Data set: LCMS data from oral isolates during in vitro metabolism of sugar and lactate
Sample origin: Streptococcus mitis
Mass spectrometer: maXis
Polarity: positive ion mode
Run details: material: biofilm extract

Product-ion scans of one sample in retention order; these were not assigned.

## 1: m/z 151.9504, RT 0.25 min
105.963=5.3
107.072=4.3
107.959=5.1
109.957=6.8
120.081=15.3
132.005=4.0
134.097=41.8
135.104=79.0
136.107=22.7
150.127=100.0

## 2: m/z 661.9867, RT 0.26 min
203.047=6.7
270.910=9.4
284.906=6.3
286.918=8.9
302.950=7.7
309.042=13.4
310.036=10.8
315.948=8.9
316.978=8.7
329.862=6.0
364.360=9.9
377.229=10.1
380.467=12.5
380.929=11.8
428.950=5.7
452.186=8.6
460.079=7.2
489.974=9.4
498.842=7.0
512.401=12.0
526.946=6.0
528.166=5.7
542.802=5.1
560.192=8.9
566.825=7.6
576.886=8.4
602.008=5.7
613.106=8.9
622.038=6.3
637.977=5.8
639.547=5.7
642.504=6.5
650.027=7.6
651.010=7.0
659.983=100.0
661.990=14.7

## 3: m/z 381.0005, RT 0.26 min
98.971=7.1
125.015=5.4
126.954=7.5
127.013=5.4
128.951=6.7
181.959=4.1
192.044=4.1
196.979=4.4
198.984=4.1
200.044=17.7
200.973=4.8
203.053=100.0
204.056=10.2
212.905=4.4
214.987=8.3
215.994=4.5
216.988=5.4
240.962=4.1
244.995=4.1
248.920=4.3
261.986=5.4
265.016=5.2
267.996=4.1
303.126=4.4
307.979=5.2
331.005=5.7
341.015=4.8
352.967=4.5
361.018=6.6
378.199=4.1

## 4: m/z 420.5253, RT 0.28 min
128.999=50.6
149.952=42.3
158.967=43.6
167.022=73.7
172.972=37.2
174.975=36.5
183.034=46.8
184.966=39.1
214.985=41.0
218.870=38.5
223.056=44.2
229.038=39.1
229.062=42.3
234.979=61.5
242.042=50.6
243.043=40.4
247.019=100.0
249.011=39.7
249.967=69.9
250.984=40.4
253.906=40.4
254.008=42.9
260.956=37.8
261.964=45.5
268.974=50.0
287.043=38.5
294.868=39.7
297.955=37.2
297.986=41.0
306.155=37.2
345.174=37.8
347.025=39.7
376.352=39.7
377.015=98.1
377.136=44.9
386.035=42.9

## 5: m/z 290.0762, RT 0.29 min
107.051=16.1
108.011=15.9
110.014=19.3
112.027=30.8
124.956=24.9
126.023=26.4
130.996=26.9
136.043=15.6
138.951=26.2
152.957=20.0
156.039=17.4
156.968=16.4
164.039=17.1
168.965=19.6
170.950=17.4
174.015=17.4
176.952=15.4
177.032=23.7
182.031=16.9
191.036=15.9
200.043=100.0
203.051=16.9
206.967=17.6
208.046=17.6
209.049=18.6
210.957=22.7
219.013=17.1
228.969=19.3
230.051=16.4
237.064=16.6
246.072=24.2
246.999=25.9
247.043=27.6
249.002=20.8
271.044=17.4
288.160=15.9

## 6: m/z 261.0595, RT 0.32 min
100.985=7.3
119.004=8.9
124.978=9.7
128.985=11.0
131.000=7.8
132.009=7.4
133.037=8.9
134.001=7.7
139.040=7.3
144.047=7.4
147.026=9.0
149.008=7.2
155.026=9.3
158.996=7.7
164.984=7.6
173.010=11.0
174.991=8.5
178.027=7.7
213.018=7.4
213.039=10.3
214.045=8.3
215.051=8.7
219.018=15.5
220.972=7.4
229.032=26.4
230.986=9.8
231.027=8.3
237.029=12.2
237.116=8.2
239.054=7.4
239.990=10.1
241.930=8.3
243.055=10.5
245.051=7.9
257.250=7.4
261.056=100.0

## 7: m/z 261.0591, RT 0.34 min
98.975=12.2
110.976=21.2
111.020=17.0
116.999=13.0
126.999=12.4
132.036=13.9
146.013=13.3
160.957=11.7
165.006=12.2
169.004=15.5
169.027=11.7
173.009=12.4
177.923=12.4
178.028=13.3
183.005=12.4
186.973=12.6
191.023=24.8
191.054=16.6
192.017=11.9
194.973=16.4
197.010=13.3
205.003=17.3
212.969=13.5
218.032=15.5
219.021=13.3
225.142=15.5
229.031=35.6
231.886=16.4
237.026=18.8
238.033=14.8
241.117=12.4
243.048=20.6
247.012=12.6
247.134=13.3
255.041=24.1
261.057=100.0

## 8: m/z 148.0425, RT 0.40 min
93.071=5.3
106.003=7.1
107.074=5.2
110.104=6.8
110.976=5.4
117.987=5.8
118.067=5.0
118.982=5.8
120.084=8.2
122.016=6.5
123.969=4.6
124.013=6.2
128.019=4.2
132.001=6.3
134.096=34.5
135.104=100.0
137.059=4.1
141.006=7.6
141.148=6.9
142.155=4.8

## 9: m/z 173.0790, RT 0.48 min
98.979=15.0
100.991=10.3
114.050=11.5
115.008=11.3
116.989=7.3
118.928=6.7
125.963=11.1
126.043=9.3
127.010=12.5
128.951=10.7
130.022=8.3
130.061=9.9
130.970=8.9
132.002=39.9
133.008=9.5
134.943=13.0
134.980=9.9
135.063=11.1
138.114=11.7
139.019=12.3
140.041=11.5
148.976=11.9
149.003=10.1
150.012=19.4
151.048=12.5
154.051=11.1
155.078=10.7
155.972=11.5
156.945=7.3
158.022=9.1
163.027=8.3
165.995=13.4
171.051=5.1
173.078=100.0

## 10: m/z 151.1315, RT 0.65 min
120.081=17.8
121.084=9.6
132.005=4.2
134.096=25.8
135.103=100.0
136.108=21.8
151.133=23.1

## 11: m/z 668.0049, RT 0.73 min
94.035=9.7
286.979=9.5
343.368=8.1
405.196=12.1
447.926=9.3
477.969=5.9
510.960=4.9
513.902=11.9
519.018=7.0
537.021=8.3
539.986=7.0
553.383=9.1
557.064=8.9
562.432=8.9
562.800=5.1
572.911=5.1
621.720=10.0
622.025=100.0
623.034=12.7
623.086=11.0
624.034=6.4
625.007=11.2
625.830=5.1
640.055=9.1
640.998=18.6
641.505=8.1
643.150=7.8
645.029=7.4
651.063=5.1
651.881=10.0

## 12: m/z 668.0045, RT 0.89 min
170.011=11.7
374.971=10.7
384.433=12.8
388.949=9.8
394.977=7.7
402.944=6.5
434.093=8.2
451.945=9.4
460.935=15.1
523.452=10.9
539.986=6.3
558.013=7.9
566.057=8.4
577.890=8.4
588.381=6.9
597.487=7.7
618.112=4.8
620.039=5.9
622.027=100.0
622.181=6.1
622.951=9.8
623.028=38.9
623.254=4.8
624.030=6.5
646.131=10.9
651.378=5.4
657.994=13.0

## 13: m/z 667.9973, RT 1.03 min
297.254=10.9
313.202=10.7
332.949=8.8
356.201=11.4
413.426=10.2
436.522=11.7
477.987=10.2
486.706=8.1
487.176=13.6
488.970=13.1
509.850=6.9
530.919=10.9
540.019=9.3
540.065=8.3
555.984=13.3
579.470=7.9
586.900=12.1
596.082=10.5
610.334=6.2
617.573=6.2
619.999=7.6
622.026=100.0
623.034=31.4
623.145=10.2
624.019=12.1
641.022=13.1
649.120=17.9

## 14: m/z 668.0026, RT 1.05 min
154.997=10.5
249.992=10.7
292.943=7.7
307.885=12.9
331.219=9.1
335.033=9.1
336.861=8.0
336.930=7.7
392.896=8.9
409.079=7.0
417.828=7.9
429.742=9.8
431.092=8.0
431.765=10.7
454.377=10.9
463.059=12.1
478.927=7.1
482.059=9.6
492.895=10.0
514.151=7.1
518.904=7.7
559.528=10.2
568.020=7.5
568.437=9.5
579.820=8.4
580.505=10.9
583.847=8.2
602.050=7.1
615.863=7.5
621.854=11.2
622.027=100.0
622.173=8.9
623.028=18.2
624.099=7.3
647.128=11.6
650.012=10.5

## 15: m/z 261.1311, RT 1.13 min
150.015=9.3
164.979=9.1
167.079=9.8
168.086=12.0
170.092=10.7
177.029=9.3
181.085=9.8
193.002=8.2
194.909=13.5
195.074=14.4
195.955=10.4
196.923=15.6
200.089=9.8
201.047=11.1
207.057=9.6
209.026=14.2
213.007=10.0
213.082=14.7
214.010=6.7
217.016=10.4
220.856=12.2
221.034=12.0
225.880=11.8
234.132=10.7
236.966=9.1
241.949=12.2
257.927=13.3
261.130=100.0

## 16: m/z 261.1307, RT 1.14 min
128.987=11.9
136.071=10.7
136.927=13.4
140.999=13.0
149.007=7.0
154.998=12.2
167.074=10.0
168.032=11.1
171.114=7.9
181.077=9.2
194.021=9.8
195.068=12.2
195.958=14.3
200.920=13.9
201.041=11.9
201.061=7.5
215.080=13.9
217.013=12.2
217.923=13.4
220.907=11.1
220.933=11.9
236.978=13.2
249.021=13.4
256.950=7.9
261.130=100.0

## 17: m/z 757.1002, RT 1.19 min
136.074=11.3
138.058=4.3
506.888=5.1
516.939=5.9
519.997=7.2
539.991=4.0
591.929=5.7
643.927=4.2
644.011=100.0
645.012=23.3
649.550=4.5
740.961=4.0

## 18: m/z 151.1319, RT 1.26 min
106.063=5.9
110.008=7.6
112.954=5.6
114.934=7.3
115.019=8.1
117.055=7.7
118.059=8.7
118.919=6.5
118.962=5.1
120.080=6.1
128.015=5.1
128.987=7.3
132.004=19.1
134.096=54.9
135.105=100.0
136.106=22.1
137.110=8.7
138.016=4.4
148.898=8.9
151.131=10.7

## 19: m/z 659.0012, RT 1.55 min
191.102=70.3
307.822=33.0
400.256=30.8
416.085=43.9
434.827=36.3
473.047=43.9
473.160=34.1
483.975=30.8
489.851=76.9
507.722=52.7
538.794=79.1
540.014=34.1
541.893=36.3
563.390=42.8
567.891=48.3
580.927=69.2
591.112=45.0
592.855=46.1
593.664=57.1
597.156=37.4
600.136=53.9
602.027=67.0
633.015=29.7
640.000=39.6
641.000=100.0
641.526=89.0
645.621=46.1
655.534=60.4
655.978=52.7

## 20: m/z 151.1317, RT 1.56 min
106.065=4.1
109.002=6.8
109.058=4.5
112.010=5.7
120.080=13.2
132.004=24.4
134.097=21.7
135.103=100.0
136.107=19.9
151.130=19.1

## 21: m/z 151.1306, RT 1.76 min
93.059=9.1
98.957=8.7
105.061=14.0
106.063=7.0
110.008=9.8
116.931=6.5
118.063=10.3
120.049=10.0
120.082=9.4
121.025=8.6
121.062=9.4
122.021=7.0
122.058=8.6
123.019=8.4
131.997=7.5
134.098=30.8
134.938=5.9
135.049=11.6
135.104=100.0
136.105=15.9
141.022=13.0
142.932=5.4
149.034=8.3
151.131=8.4

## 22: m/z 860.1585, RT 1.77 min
237.227=5.9
238.107=8.5
239.125=100.0
240.128=15.6
240.973=6.6
357.224=8.1
371.998=11.2
393.918=7.1
402.133=5.2
438.949=6.9
497.847=5.2
510.003=5.0
517.926=6.2
527.919=4.6
537.912=4.7
580.323=9.3
585.965=5.0
601.995=4.3
616.446=4.1
622.008=4.1
625.054=4.3
642.888=4.3
644.011=15.5
644.989=7.4
665.036=4.7
677.987=6.5
718.773=5.9
750.734=7.8
760.812=5.3
782.711=6.2
800.973=5.0
821.894=7.4
828.832=5.3

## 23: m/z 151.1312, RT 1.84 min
91.058=11.3
110.972=10.6
120.080=9.5
121.088=7.8
132.001=21.7
133.031=9.5
133.086=6.0
133.936=8.1
134.010=8.6
134.096=21.9
134.919=4.1
134.940=8.6
135.033=8.3
135.103=100.0
136.104=26.7
148.112=5.7
151.131=18.2

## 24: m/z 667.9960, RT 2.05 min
186.092=20.0
231.008=8.1
339.210=7.4
346.084=17.4
372.989=9.8
428.200=13.0
432.191=13.5
478.004=10.0
502.846=7.2
510.484=13.5
512.897=10.0
529.887=9.3
537.146=10.0
539.999=12.1
553.041=10.5
573.482=9.5
574.150=8.6
579.537=6.7
583.333=9.1
602.024=12.1
605.144=10.2
618.122=7.7
622.022=100.0
622.142=17.0
622.906=14.2
623.034=12.6
624.005=6.7
624.039=14.0
625.492=13.7
626.548=6.7
627.255=6.3
637.736=12.6
642.010=6.5
658.498=10.7
665.333=6.7
667.995=10.7

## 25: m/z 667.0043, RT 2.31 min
204.954=11.0
372.055=8.0
380.925=5.7
407.848=5.9
432.192=10.6
437.978=9.3
489.939=8.1
511.906=9.7
531.804=10.2
540.033=11.2
546.978=7.2
551.129=6.1
555.895=6.4
590.778=4.7
592.884=8.7
602.029=12.1
602.938=7.6
617.954=4.9
619.345=4.7
619.950=9.5
622.025=100.0
622.479=6.4
623.036=14.8
624.069=4.5
640.992=8.1
643.009=8.5
663.738=13.1

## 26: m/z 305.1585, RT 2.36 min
104.052=9.6
139.912=10.0
163.912=6.9
174.036=6.0
186.030=8.5
195.123=8.3
232.991=9.3
244.924=6.2
248.914=6.6
258.941=4.9
268.015=5.6
274.126=3.9
274.881=7.9
302.984=6.2
303.230=8.6
305.156=100.0

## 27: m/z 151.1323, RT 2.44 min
94.062=14.0
106.004=10.9
107.082=8.7
109.006=11.4
109.025=9.8
110.974=11.6
113.013=18.1
116.933=10.0
119.076=13.8
120.081=25.1
132.004=10.9
134.096=65.5
134.158=13.5
135.103=100.0
136.103=13.5
136.885=5.7
137.173=12.2
141.960=6.3
146.155=6.8
148.110=8.5
151.130=20.5

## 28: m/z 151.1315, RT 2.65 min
93.071=6.5
94.058=4.1
106.067=6.1
107.051=6.6
107.074=5.2
111.073=5.2
120.078=16.6
121.088=5.2
132.004=9.9
132.116=4.8
134.096=34.2
135.104=100.0
136.105=5.1
151.129=14.0

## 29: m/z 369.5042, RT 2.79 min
199.051=70.4
201.994=71.8
227.982=88.7
236.118=84.5
246.915=71.8
250.927=70.4
253.032=74.7
271.939=81.7
291.943=94.4
298.986=77.4
307.944=84.5
309.207=69.0
309.991=80.3
312.952=74.7
329.989=71.8
331.024=80.3
333.280=73.2
338.001=80.3
341.235=93.0
350.776=73.2
355.030=67.6
357.009=100.0
358.018=90.1

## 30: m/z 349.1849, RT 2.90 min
152.885=6.4
179.066=6.9
193.080=3.8
203.053=4.6
209.049=5.3
212.096=6.4
216.879=6.3
227.057=8.4
231.066=3.9
235.929=4.9
265.094=5.4
267.156=4.9
271.929=4.6
275.066=4.3
280.943=4.2
281.146=4.2
295.186=5.7
299.110=5.3
303.317=6.8
304.007=6.8
310.857=4.3
317.127=6.8
318.998=6.2
324.036=3.0
327.186=4.8
328.072=5.9
329.006=9.1
329.866=8.3
330.079=5.4
331.009=7.9
331.132=5.7
337.738=3.4
337.990=10.0
349.182=100.0
